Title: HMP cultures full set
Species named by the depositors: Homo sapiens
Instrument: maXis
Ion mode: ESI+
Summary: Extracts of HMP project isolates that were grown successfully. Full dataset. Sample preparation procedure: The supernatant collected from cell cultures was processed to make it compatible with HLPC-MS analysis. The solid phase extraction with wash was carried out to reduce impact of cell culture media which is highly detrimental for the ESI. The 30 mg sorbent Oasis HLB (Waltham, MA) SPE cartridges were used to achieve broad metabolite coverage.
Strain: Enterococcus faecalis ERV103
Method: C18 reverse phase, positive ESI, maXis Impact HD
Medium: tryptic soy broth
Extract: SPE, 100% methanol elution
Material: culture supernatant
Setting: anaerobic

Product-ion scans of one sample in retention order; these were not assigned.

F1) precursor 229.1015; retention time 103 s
m/z 181.0985, 100; 229.1037, 58; 125.0724, 39; 182.1034, 11; 153.1061, 5; 204.9641, 4.

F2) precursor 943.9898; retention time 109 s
m/z 943.9897, 100; 547.9150, 5; 105.0725, 5; 244.9032, 5; 439.0561, 5; 452.9086, 5; 733.6621, 5; 157.1347, 5; 296.1312, 5; 293.7584, 4.

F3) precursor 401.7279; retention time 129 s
m/z 244.1297, 100; 84.0808, 54; 147.0766, 32; 136.0742, 32; 299.2079, 27; 129.1031, 24; 130.0504, 18; 227.1019, 16; 396.2613, 12; 245.1325, 10.

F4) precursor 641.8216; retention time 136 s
m/z 314.1711, 100; 641.8195, 71; 269.1081, 41; 217.1174, 36; 110.0717, 23; 485.2396, 19; 235.1202, 18; 397.1667, 14; 315.1735, 14; 533.7664, 13.

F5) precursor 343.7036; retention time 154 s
m/z 229.1556, 100; 214.1305, 32; 142.0984, 31; 156.0956, 19; 169.1094, 15; 230.1583, 13; 186.1343, 11; 112.0873, 10; 311.1825, 10; 197.1034, 9.

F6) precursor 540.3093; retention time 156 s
m/z 215.1399, 100; 200.1402, 64; 86.0973, 21; 228.1347, 19; 183.1502, 12; 216.1426, 11; 417.7407, 10; 155.1177, 10; 211.1450, 9; 141.1024, 9.

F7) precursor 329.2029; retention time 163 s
m/z 171.1493, 100; 199.1451, 89; 120.0811, 67; 184.1410, 56; 298.2127, 50; 263.1397, 48; 166.0862, 31; 296.1971, 26; 197.1273, 21; 324.1905, 20.

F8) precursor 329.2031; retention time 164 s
m/z 171.1515, 100; 199.1449, 93; 298.2163, 76; 120.0806, 63; 263.1398, 53; 184.1372, 53; 166.0873, 39; 194.1171, 27; 116.0675, 19; 324.1929, 18.

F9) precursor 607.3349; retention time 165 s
m/z 230.1142, 100; 136.0758, 15; 213.1605, 12; 231.1171, 12; 185.1650, 12; 155.0820, 10; 365.2194, 10; 217.1336, 9; 594.3254, 8; 213.0878, 8.

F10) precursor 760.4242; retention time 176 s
m/z 244.1303, 100; 293.1866, 33; 265.1927, 25; 180.1028, 24; 517.3032, 23; 321.1797, 13; 360.1931, 13; 294.1902, 10; 182.1190, 10; 229.1546, 9.

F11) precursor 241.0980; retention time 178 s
m/z 241.0986, 100; 211.0890, 50; 167.0593, 31; 223.0849, 20; 185.0726, 11; 169.0777, 8; 224.0905, 6; 193.0668, 6; 212.0919, 4; 170.0792, 4.

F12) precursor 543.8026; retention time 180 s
m/z 116.0713, 100; 233.1392, 46; 120.0566, 36; 229.1550, 33; 217.1335, 17; 507.4933, 12; 367.7023, 11; 498.4945, 11; 261.1320, 9; 473.2851, 9.

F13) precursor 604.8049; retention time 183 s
m/z 230.1160, 100; 344.1700, 29; 315.1689, 24; 229.1591, 22; 155.0819, 22; 365.2188, 22; 116.0710, 20; 343.1750, 17; 337.2235, 15; 133.0612, 14.

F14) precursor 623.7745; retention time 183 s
m/z 622.0288, 100; 116.0708, 21; 623.7711, 20; 84.0432, 12; 215.1340, 12; 194.1193, 11; 182.9656, 11; 475.9832, 11; 333.9462, 10; 212.9176, 10.

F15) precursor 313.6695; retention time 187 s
m/z 273.1360, 100; 178.0618, 93; 116.0713, 77; 301.1294, 63; 206.0577, 30; 160.0509, 20; 302.1335, 17; 274.1366, 13; 86.0982, 13; 188.0487, 9.

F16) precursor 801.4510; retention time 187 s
m/z 360.1930, 100; 229.1566, 26; 361.1894, 22; 263.1398, 18; 409.2442, 15; 308.1950, 13; 342.1873, 10; 264.1496, 9; 353.2171, 8; 638.3583, 8.

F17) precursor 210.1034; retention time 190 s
m/z 210.1007, 100; 169.0766, 9; 117.0539, 8; 140.0464, 8; 206.9810, 8; 165.0058, 7; 167.0591, 7; 105.0722, 7; 167.1209, 7; 138.0444, 7.

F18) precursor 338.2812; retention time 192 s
m/z 338.2812, 100; 226.1567, 19; 166.1340, 4; 142.0875, 2; 154.1302, 2; 122.0609, 1; 167.1422, 1; 96.0624, 1; 157.0924, 1; 125.1058, 1.

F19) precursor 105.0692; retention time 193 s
m/z 105.0703, 100; 105.0448, 13; 104.0672, 11.

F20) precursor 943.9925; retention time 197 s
m/z 943.9927, 100; 306.9463, 10; 804.1537, 9; 803.0881, 9; 914.6982, 9; 497.1814, 9; 227.1466, 8; 785.0918, 8; 131.0364, 8; 183.9820, 8.

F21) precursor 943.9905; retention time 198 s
m/z 943.9960, 100; 416.9479, 12; 206.9375, 12; 908.3154, 11; 735.3369, 11; 349.1611, 11; 675.8834, 10; 769.1984, 10; 258.1442, 9; 520.1674, 9.

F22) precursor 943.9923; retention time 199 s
m/z 943.9915, 100; 318.1371, 13; 84.0810, 12; 834.4330, 12; 624.3407, 10; 231.1187, 9; 693.8446, 9; 752.5255, 8; 268.0464, 8; 315.9272, 8.

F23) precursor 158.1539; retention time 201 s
m/z 158.1557, 100; 102.0909, 17; 74.9323, 13; 106.9943, 9; 112.9942, 8; 125.0023, 8; 139.0672, 7; 122.9506, 6; 126.9881, 6; 141.9582, 6.

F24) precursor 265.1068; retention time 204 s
m/z 265.1058, 100; 263.1630, 15; 186.0430, 12; 221.1242, 12; 227.0574, 11; 210.1380, 11; 152.0582, 10; 209.0762, 10; 238.1847, 8; 84.9589, 8.

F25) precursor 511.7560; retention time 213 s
m/z 500.2473, 100; 500.7456, 45; 481.0620, 20; 280.0541, 18; 237.0287, 14; 261.0279, 14; 463.2879, 13; 491.2426, 12; 147.0644, 10; 501.2347, 10.

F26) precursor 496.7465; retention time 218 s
m/z 485.2409, 100; 485.7450, 45; 486.2465, 19; 476.2370, 18; 171.0061, 18; 223.0239, 15; 455.0696, 15; 265.0574, 15; 305.0140, 15; 157.0167, 14.

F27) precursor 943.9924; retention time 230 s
m/z 943.9926, 100; 310.0445, 5; 196.0611, 4; 323.9758, 4; 820.8369, 4; 452.4707, 4; 476.1430, 4; 500.2894, 4; 823.2130, 4; 169.0074, 3.

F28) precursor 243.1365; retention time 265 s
m/z 243.1349, 100; 137.1074, 15; 136.0473, 11; 167.0751, 10; 197.0134, 9; 104.0618, 9; 153.1312, 9; 128.0390, 9; 154.0666, 8; 200.8539, 8.

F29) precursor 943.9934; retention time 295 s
m/z 943.9862, 100; 455.1666, 11; 854.8344, 9; 935.0206, 9; 367.2654, 9; 831.0104, 9; 248.8726, 8; 525.2316, 8; 271.9464, 8; 629.9709, 8.

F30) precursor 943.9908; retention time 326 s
m/z 943.9940, 100; 234.0440, 14; 865.6267, 11; 819.6753, 10; 375.2176, 10; 460.9684, 10; 601.9229, 10; 921.9871, 10; 479.4498, 9; 448.7915, 9.
